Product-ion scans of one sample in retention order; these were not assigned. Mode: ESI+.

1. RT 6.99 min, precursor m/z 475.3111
472.2995 <334>
472.8022 <262>
473.3494 <7520>
475.3101 <10000>

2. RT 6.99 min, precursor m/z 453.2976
85.1031 <107>
89.0623 <287>
90.0663 <51>
102.0709 <55>
113.0606 <84>
124.0841 <51>
133.0875 <251>
145.0251 <66>
175.1149 <53>
251.0828 <55>
277.1014 <88>
283.1828 <59>
321.1265 <66>
339.2261 <62>
375.1978 <55>
385.1786 <102>
397.2826 <53>
429.2795 <61>
450.2870 <528>
450.7926 <403>
451.2902 <103>
453.2965 <10000>

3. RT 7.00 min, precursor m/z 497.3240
89.0616 <102>
133.0874 <162>
379.1651 <66>
415.1907 <80>
433.1982 <70>
494.3142 <254>
494.8187 <234>
495.3208 <91>
497.3225 <10000>

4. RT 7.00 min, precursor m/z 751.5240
751.5229 <10000>

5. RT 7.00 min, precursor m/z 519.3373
89.0620 <203>
385.1842 <57>
395.1344 <66>
411.1337 <75>
413.1436 <112>
431.1622 <110>
436.1643 <58>
449.1693 <153>
516.3264 <163>
516.8297 <184>
517.3226 <208>
517.3753 <1785>
519.3362 <10000>

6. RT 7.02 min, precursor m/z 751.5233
751.5234 <10000>

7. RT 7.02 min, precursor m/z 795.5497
795.5494 <10000>

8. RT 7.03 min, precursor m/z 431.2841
89.0631 <211>
133.0893 <414>
163.0311 <117>
191.1865 <126>
207.0549 <149>
233.0742 <218>
272.2122 <120>
277.1011 <317>
393.3521 <145>
428.2689 <430>
428.7728 <563>
429.3219 <3704>
431.2838 <10000>

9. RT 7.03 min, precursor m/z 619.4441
289.9461 <57>
290.9311 <60>
331.9580 <120>
351.9649 <98>
353.9588 <60>
393.9751 <212>
413.9799 <133>
415.9763 <126>
455.9934 <213>
457.9825 <52>
475.9981 <196>
477.9931 <412>
540.0112 <1094>
541.0134 <112>
558.0211 <351>
617.4290 <90>
619.4442 <10000>

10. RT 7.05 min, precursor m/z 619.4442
331.9579 <57>
393.9737 <117>
413.9811 <78>
415.9767 <74>
455.9910 <108>
475.9982 <137>
477.9946 <249>
540.0101 <643>
541.0134 <65>
558.0216 <196>
619.4439 <10000>

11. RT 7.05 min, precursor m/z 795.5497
795.5499 <10000>

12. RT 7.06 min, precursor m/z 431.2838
73.0312 <266>
89.0631 <345>
133.0890 <370>
189.0446 <240>
251.0835 <261>
277.1004 <223>
406.2604 <196>
406.7607 <168>
407.2726 <185>
428.2762 <707>
428.7759 <1393>
429.3221 <5576>
431.2829 <10000>

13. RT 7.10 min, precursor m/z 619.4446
393.9737 <57>
455.9918 <53>
475.9999 <74>
477.9934 <108>
540.0112 <334>
558.0226 <117>
619.4447 <10000>

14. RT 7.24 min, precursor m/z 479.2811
137.0018 <4724>
147.0220 <508>
173.0030 <302>
175.0175 <321>
191.0136 <1409>
193.0649 <682>
200.9969 <1216>
219.0079 <10000>
220.0121 <899>
237.0187 <982>
275.0709 <732>
293.0827 <640>
349.1451 <570>
477.3239 <935>

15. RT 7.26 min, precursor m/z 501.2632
215.0451 <2588>
343.1287 <1457>
371.1229 <1268>
389.1288 <901>
399.2000 <891>
427.1915 <1027>
443.3381 <2694>
444.3477 <891>
445.1990 <4456>
463.3372 <880>
499.3629 <5785>
501.2622 <10000>

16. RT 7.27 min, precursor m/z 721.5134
325.2034 <132>
355.2893 <103>
419.2817 <50>
663.4725 <59>
719.4256 <83>
719.4821 <133>
721.5115 <10000>

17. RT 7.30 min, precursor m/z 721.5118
179.0718 <55>
343.2271 <73>
445.2353 <160>
719.4421 <63>
719.4957 <88>
721.5128 <10000>

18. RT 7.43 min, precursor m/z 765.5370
311.2532 <98>
337.1023 <72>
437.2361 <72>
763.4379 <84>
763.4954 <116>
765.5391 <10000>

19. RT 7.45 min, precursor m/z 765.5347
195.1044 <127>
259.1691 <149>
337.1017 <103>
451.2727 <352>
763.4885 <247>
765.5386 <10000>

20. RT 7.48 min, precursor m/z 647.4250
161.1340 <358>
337.1078 <687>
644.0008 <504>
644.4756 <466>
645.4138 <1003>
645.4611 <1287>
647.4337 <10000>

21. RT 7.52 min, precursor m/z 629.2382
89.0614 <227>
221.1364 <199>
261.1126 <4045>
262.1157 <667>
409.1267 <2350>
410.1365 <496>
507.2052 <851>
508.2004 <380>
626.3450 <458>
627.3094 <264>
627.4172 <393>
629.2412 <10000>

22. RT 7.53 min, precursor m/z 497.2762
267.1646 <56>
273.1822 <64>
285.1756 <124>
293.1384 <187>
295.1509 <58>
303.1879 <208>
321.1363 <104>
339.1482 <55>
367.1391 <296>
367.2108 <241>
368.2214 <51>
385.1517 <103>
395.2065 <363>
396.2168 <134>
423.2049 <193>
437.2519 <53>
441.2135 <1349>
442.2185 <209>
443.2221 <69>
494.3126 <62>
495.3061 <75>
497.2751 <10000>

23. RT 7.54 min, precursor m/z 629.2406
109.1029 <176>
140.0734 <167>
163.0761 <381>
261.0786 <202>
261.1128 <2864>
262.1174 <394>
287.0936 <251>
317.1776 <273>
409.1286 <2108>
410.1347 <775>
411.1334 <178>
433.3047 <183>
439.3254 <187>
507.2028 <1776>
508.1980 <356>
625.9993 <211>
626.3309 <187>
627.4166 <491>
629.2390 <10000>

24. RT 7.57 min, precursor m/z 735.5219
615.4305 <239>
616.4262 <397>
689.3563 <214>
732.4893 <371>
733.4584 <577>
733.5126 <354>
735.5242 <10000>

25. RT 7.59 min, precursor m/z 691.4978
227.1298 <105>
395.3683 <119>
689.4698 <446>
691.4977 <10000>

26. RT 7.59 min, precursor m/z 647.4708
97.1014 <114>
337.1130 <284>
395.3792 <150>
644.4364 <171>
645.4274 <388>
647.4733 <10000>

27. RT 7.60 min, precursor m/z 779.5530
776.5231 <249>
777.4525 <270>
777.5315 <263>
779.5509 <10000>

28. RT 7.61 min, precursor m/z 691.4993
365.1258 <95>
631.4174 <142>
688.3969 <88>
689.3743 <132>
689.4274 <131>
689.4863 <440>
691.5002 <10000>

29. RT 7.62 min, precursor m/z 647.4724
195.1010 <88>
255.2075 <76>
337.1095 <299>
435.2999 <77>
562.6849 <89>
644.4406 <132>
645.0270 <85>
645.3978 <323>
645.4550 <283>
647.4731 <10000>

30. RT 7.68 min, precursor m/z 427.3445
105.0737 <283>
107.0864 <346>
125.0977 <592>
151.0781 <1667>
161.0636 <326>
161.1349 <269>
179.0726 <1093>
197.0825 <1016>
207.0688 <237>
225.0784 <1476>
425.3560 <472>
427.3430 <10000>

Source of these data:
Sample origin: Homo sapiens
Instrument: maXis
Preparation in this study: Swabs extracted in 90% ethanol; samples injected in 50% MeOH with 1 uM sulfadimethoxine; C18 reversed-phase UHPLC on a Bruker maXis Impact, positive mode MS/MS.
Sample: material: rectal swab; treatment: before probiotic supplement; clinical group: pregnant; method: C18 RP-UHPLC, positive, Bruker maXis Impact
Data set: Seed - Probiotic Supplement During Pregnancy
